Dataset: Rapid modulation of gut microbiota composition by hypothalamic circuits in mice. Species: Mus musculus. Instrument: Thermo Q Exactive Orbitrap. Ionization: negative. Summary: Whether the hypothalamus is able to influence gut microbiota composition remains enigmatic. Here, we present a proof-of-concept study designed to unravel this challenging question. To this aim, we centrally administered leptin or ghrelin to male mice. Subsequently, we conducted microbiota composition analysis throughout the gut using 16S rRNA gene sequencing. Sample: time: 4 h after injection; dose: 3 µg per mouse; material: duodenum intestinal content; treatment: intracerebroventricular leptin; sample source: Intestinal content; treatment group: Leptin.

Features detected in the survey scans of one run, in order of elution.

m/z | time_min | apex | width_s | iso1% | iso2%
316.8745 | 22.62 | 4.4e4 | 45 | - | -
204.9444 | 22.62 | 3.1e4 | 19 | - | -
147.9712 | 22.67 | 3.0e4 | 36 | - | -
143.0361 | 22.67 | 3.0e4 | 68 | - | -
228.9991 | 22.72 | 1.7e5 | 32 | - | -
186.8649 | 22.72 | 2.9e4 | 52 | - | -
90.9816 | 22.78 | 3.6e5 | 13 | - | -
115.0161 | 22.78 | 5.8e4 | 326 | - | -
136.9110 | 22.78 | 5.1e4 | 39 | - | -
178.9213 | 22.78 | 4.8e4 | 155 | - | -
157.8844 | 22.78 | 4.7e4 | 113 | - | -
82.9465 | 22.83 | 6.1e4 | 58 | - | -
187.8729 | 22.83 | 5.2e4 | 87 | - | -
394.8908 | 22.83 | 4.2e4 | 42 | - | -
403.3066 | 22.83 | 3.6e4 | 78 | - | -
292.8962 | 22.83 | 3.5e4 | 90 | - | -
188.8586 | 22.83 | 2.7e4 | 52 | - | -
174.0029 | 22.88 | 3.3e5 | 187 | - | -
316.9213 | 22.88 | 6.1e4 | 55 | - | -
213.9171 | 22.88 | 5.8e4 | 32 | - | -
142.9828 | 22.88 | 5.1e4 | 155 | - | -
219.0148 | 22.88 | 3.7e4 | 32 | - | -
199.8875 | 22.94 | 5.3e4 | 116 | - | -
170.8850 | 22.94 | 4.0e4 | 155 | - | -
90.9808 | 22.99 | 3.9e5 | 16 | - | -
216.8849 | 22.99 | 3.8e4 | 19 | - | -
255.9219 | 22.99 | 2.6e4 | 65 | - | -
91.0206 | 23.05 | 5.9e4 | 48 | - | -
218.9829 | 23.05 | 3.0e4 | 29 | - | -
231.9437 | 23.10 | 1.4e5 | 164 | - | -
107.9951 | 23.10 | 4.7e4 | 97 | - | -
187.8528 | 23.10 | 4.4e4 | 16 | - | -
201.0386 | 23.10 | 3.6e4 | 42 | - | -
125.0368 | 23.10 | 2.8e4 | 42 | - | -
68.9958 | 23.15 | 3.8e5 | 100 | - | -
92.9286 | 23.15 | 6.7e4 | 177 | - | -
94.9259 | 23.15 | 4.7e4 | 35 | - | -
467.3014 | 23.15 | 4.6e4 | 68 | - | -
206.9223 | 23.15 | 4.4e4 | 164 | - | -
183.8491 | 23.15 | 3.9e4 | 48 | - | -
179.9037 | 23.15 | 2.4e4 | 52 | - | -
128.9343 | 23.21 | 7.2e5 | 554 | - | -
180.9739 | 23.21 | 2.3e5 | 396 | - | -
146.9841 | 23.21 | 9.2e4 | 142 | - | -
135.9220 | 23.21 | 5.2e4 | 48 | - | -
265.8771 | 23.21 | 4.8e4 | 139 | - | -
333.9383 | 23.21 | 4.3e4 | 94 | - | -
134.0009 | 23.21 | 3.7e4 | 74 | - | -
302.9421 | 23.21 | 3.4e4 | 29 | - | -
187.9350 | 23.21 | 3.3e4 | 61 | - | -
315.8334 | 23.21 | 3.3e4 | 36 | - | -
91.0273 | 23.26 | 3.7e5 | 16 | - | -
181.9386 | 23.26 | 7.2e4 | 29 | - | -
154.9972 | 23.26 | 4.8e4 | 154 | - | -
289.9019 | 23.26 | 4.8e4 | 138 | - | -
236.9540 | 23.26 | 4.4e4 | 64 | - | -
299.9311 | 23.26 | 2.8e4 | 23 | - | -
316.9479 | 23.32 | 4.5e4 | 45 | - | -
157.0128 | 23.37 | 3.3e5 | 180 | 8 | -
98.0258 | 23.37 | 6.0e4 | 39 | - | -
159.9874 | 23.37 | 4.9e4 | 210 | - | -
132.0314 | 23.37 | 4.5e4 | 39 | - | -
88.9886 | 23.37 | 4.4e4 | 29 | - | -
177.9064 | 23.37 | 3.9e4 | 45 | - | -
241.9896 | 23.37 | 3.9e4 | 52 | - | -
172.9424 | 23.37 | 3.3e4 | 77 | - | -
209.9495 | 23.42 | 8.1e4 | 48 | - | -
264.9341 | 23.42 | 3.4e4 | 68 | - | -
135.9722 | 23.42 | 2.9e4 | 32 | - | -
244.9857 | 23.48 | 3.9e4 | 45 | - | -
400.2787 | 23.48 | 2.6e4 | 29 | - | -
224.0416 | 23.48 | 2.2e4 | 42 | - | -
68.9958 | 23.53 | 4.1e5 | 32 | - | -
88.0045 | 23.53 | 5.2e4 | 142 | - | -
313.9307 | 23.53 | 3.4e4 | 32 | - | -
146.0294 | 23.53 | 3.4e4 | 61 | - | -
91.0276 | 23.58 | 3.4e5 | 42 | - | -
90.9804 | 23.58 | 2.4e5 | 42 | - | -
92.0107 | 23.58 | 8.9e4 | 116 | - | -
143.0724 | 23.58 | 3.9e4 | 81 | - | -
92.0351 | 23.64 | 1.0e5 | 635 | - | -
144.9444 | 23.64 | 2.3e4 | 26 | - | -
313.2384 | 23.64 | 2.2e4 | 29 | - | -
90.9344 | 23.69 | 6.2e4 | 90 | - | -
190.9503 | 23.69 | 5.4e4 | 97 | - | -
180.0675 | 23.69 | 2.7e4 | 26 | - | -
328.9039 | 23.74 | 8.3e4 | 45 | - | -
262.9114 | 23.74 | 6.8e4 | 65 | - | -
403.3066 | 23.74 | 4.4e4 | 90 | - | -
258.9367 | 23.74 | 4.4e4 | 42 | - | -
330.8989 | 23.74 | 3.5e4 | 35 | - | -
201.1250 | 23.74 | 3.1e4 | 23 | - | -
207.9403 | 23.74 | 2.8e4 | 26 | - | -
192.9295 | 23.80 | 7.3e5 | 48 | 5 | 34
226.9096 | 23.80 | 4.8e5 | 29 | - | -
90.9818 | 23.80 | 2.8e5 | 13 | - | -
146.9245 | 23.80 | 2.5e5 | 45 | - | -
235.9264 | 23.80 | 2.1e5 | 19 | - | -
224.9091 | 23.80 | 2.1e5 | 32 | - | -
228.9049 | 23.80 | 1.8e5 | 23 | - | -
